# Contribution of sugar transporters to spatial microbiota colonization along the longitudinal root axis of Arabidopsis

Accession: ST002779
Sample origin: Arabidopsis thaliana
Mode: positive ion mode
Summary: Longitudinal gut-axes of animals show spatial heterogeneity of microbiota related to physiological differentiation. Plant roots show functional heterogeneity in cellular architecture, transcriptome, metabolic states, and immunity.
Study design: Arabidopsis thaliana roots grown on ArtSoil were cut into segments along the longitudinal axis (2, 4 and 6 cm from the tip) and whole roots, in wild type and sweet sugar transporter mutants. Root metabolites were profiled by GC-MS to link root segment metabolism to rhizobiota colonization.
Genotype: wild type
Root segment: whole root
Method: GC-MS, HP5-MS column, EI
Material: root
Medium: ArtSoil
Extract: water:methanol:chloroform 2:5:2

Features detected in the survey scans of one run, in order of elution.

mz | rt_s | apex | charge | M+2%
201.120 | 788 | 3.2e3 | - | -
174.119 | 789 | 1.4e4 | - | -
392.188 | 794 | 8.6e3 | 1 | 16
302.135 | 794 | 5.7e3 | - | -
89.044 | 794 | 5.7e3 | - | -
133.048 | 794 | 2.8e3 | - | -
295.092 | 795 | 1.1e4 | 1 | 13
279.060 | 795 | 4.0e3 | - | -
127.032 | 795 | 3.6e3 | - | -
305.153 | 796 | 4.9e3 | - | -
217.081 | 797 | 2.1e4 | 1 | 8
333.149 | 797 | 3.8e3 | - | -
205.114 | 798 | 1.1e4 | 1 | -
394.197 | 798 | 6.7e3 | 1 | 22
117.041 | 798 | 6.7e3 | - | -
189.084 | 798 | 3.9e3 | - | -
319.164 | 798 | 3.3e3 | 1 | -
221.093 | 798 | 2.9e3 | - | -
191.097 | 798 | 2.8e3 | - | -
156.078 | 798 | 2.9e3 | - | -
117.075 | 798 | 1.1e4 | - | -
116.069 | 798 | 5.5e3 | - | -
204.106 | 800 | 2.9e3 | - | -
297.109 | 800 | 2.8e3 | 1 | -
259.128 | 802 | 1.6e4 | 1 | 12
349.181 | 802 | 1.3e4 | 1 | 18
159.089 | 802 | 8.7e3 | 1 | 9
97.032 | 802 | 3.4e3 | - | -
129.077 | 802 | 2.1e4 | - | -
259.127 | 802 | 1.5e4 | 1 | 12
69.034 | 802 | 8.8e3 | - | -
231.130 | 802 | 6.0e3 | - | -
187.086 | 802 | 5.5e3 | - | -
203.099 | 802 | 4.7e3 | - | -
229.115 | 802 | 3.9e3 | - | -
188.098 | 802 | 4.1e3 | - | -
100.060 | 803 | 1.1e4 | - | -
186.106 | 803 | 5.9e3 | - | -
341.140 | 803 | 5.8e3 | 1 | 15
99.040 | 803 | 3.1e3 | - | -
